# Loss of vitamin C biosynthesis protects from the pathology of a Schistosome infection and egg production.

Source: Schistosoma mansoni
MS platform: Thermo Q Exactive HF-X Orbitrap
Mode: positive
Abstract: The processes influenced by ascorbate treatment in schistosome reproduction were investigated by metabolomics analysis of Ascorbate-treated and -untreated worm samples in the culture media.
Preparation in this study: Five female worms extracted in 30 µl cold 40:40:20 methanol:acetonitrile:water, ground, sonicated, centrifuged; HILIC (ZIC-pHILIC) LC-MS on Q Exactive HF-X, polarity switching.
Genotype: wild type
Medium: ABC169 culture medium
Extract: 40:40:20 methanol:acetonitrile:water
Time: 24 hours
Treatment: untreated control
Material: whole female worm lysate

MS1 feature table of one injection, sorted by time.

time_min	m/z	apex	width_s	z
10.04	104.107	2.1e6	5	-
10.04	258.109	1.5e6	5	-
10.04	239.105	1.1e6	5	-
10.04	249.071	7.3e5	10	-
10.04	184.073	3.6e5	7	-
10.04	567.940	1.3e5	13	-
10.04	306.092	1.1e5	10	-
10.04	155.081	8.9e4	17	-
10.04	85.076	4.5e4	9	-
10.06	744.081	3.1e5	9	-
10.06	212.152	1.9e5	26	-
10.06	270.147	1.3e5	28	-
10.06	225.390	1.2e5	39	-
10.06	195.977	9.2e4	9	-
10.06	313.175	9.0e4	8	-
10.06	97.028	8.9e4	14	-
10.06	126.102	8.8e4	23	-
10.06	271.053	8.4e4	7	-
10.06	391.283	8.0e4	14	-
10.06	213.122	7.7e4	17	-
10.06	236.148	6.7e4	12	-
10.06	671.071	5.9e4	7	-
10.08	211.107	7.4e4	107	-
10.08	188.091	6.5e4	8	-
10.08	149.070	5.1e4	13	-
10.10	422.034	2.6e5	13	-
10.10	363.113	1.0e5	13	-
10.10	193.001	9.0e4	13	-
10.10	82.052	7.2e4	43	-
10.10	573.948	6.2e4	24	-
10.12	250.050	6.7e5	21	-
10.12	613.157	6.5e5	14	1
10.12	405.008	4.1e5	13	-
10.12	426.990	1.9e5	8	-
10.12	156.072	1.7e5	9	-
10.12	950.934	1.2e5	14	-
10.12	635.139	9.3e4	12	-
10.12	89.079	8.1e4	142	-
10.12	745.085	6.8e4	12	-
10.12	388.126	6.2e4	18	-
10.12	155.154	6.2e4	21	-
10.12	72.081	5.6e4	6	-
10.12	950.482	5.2e4	7	-
10.12	156.089	4.7e4	12	-
10.14	76.076	1.9e6	16	-
10.14	309.164	2.0e5	15	-
10.14	556.136	1.8e5	12	-
10.14	156.113	1.2e5	22	-
10.14	471.217	1.1e5	14	-
10.14	238.037	5.8e4	8	-
10.14	104.992	5.6e4	21	-
10.16	234.076	9.6e5	18	1
10.16	202.180	8.4e4	22	-
10.16	74.060	7.2e4	6	-
10.16	675.280	6.2e4	5	-
10.18	744.768	1.5e5	17	-
10.18	142.948	8.1e4	12	-
10.18	382.043	7.0e4	21	-
10.20	404.024	2.5e5	12	-
10.20	209.153	6.1e4	17	-
10.20	148.039	5.8e4	9	-
10.20	634.051	5.2e4	8	-
10.20	190.107	5.1e4	8	-
10.22	444.029	7.8e5	12	1
10.22	128.953	1.9e5	15	-
10.22	200.127	6.6e4	55	-
10.22	189.073	5.7e4	14	-
10.22	612.068	5.0e4	7	-
10.22	133.076	4.7e4	8	-
10.24	88.076	2.5e6	40	-
10.24	590.086	2.7e5	13	1
10.24	206.151	1.9e5	14	-
10.24	466.011	1.5e5	12	-
10.24	207.017	8.7e4	63	-
10.24	137.070	5.9e4	40	-
10.24	105.074	5.5e4	17	-
10.24	94.929	5.4e4	14	-
10.24	404.175	5.2e4	16	-
10.26	118.065	8.4e4	32	-
10.26	136.086	6.6e4	20	-
10.26	377.129	6.0e4	6	-
10.26	210.997	5.0e4	7	-
10.27	144.927	1.8e5	15	-
10.27	78.955	1.3e5	17	-
10.27	160.901	7.8e4	15	-
10.27	813.244	6.4e4	13	-
10.27	246.937	4.9e4	12	-
10.27	448.115	4.8e4	14	-
10.29	819.348	7.8e4	6	-
10.29	330.072	7.6e4	20	-
10.31	819.042	1.5e5	23	-
10.31	744.859	1.5e5	8	-
10.31	196.868	7.6e4	22	-
10.31	178.058	6.1e4	33	-
10.31	420.317	6.0e4	12	-
10.31	818.743	6.0e4	14	-
10.33	74.096	1.5e6	9	-
10.33	164.128	7.8e5	20	-
10.33	315.079	4.5e5	7	-
10.33	204.153	1.6e5	10	-
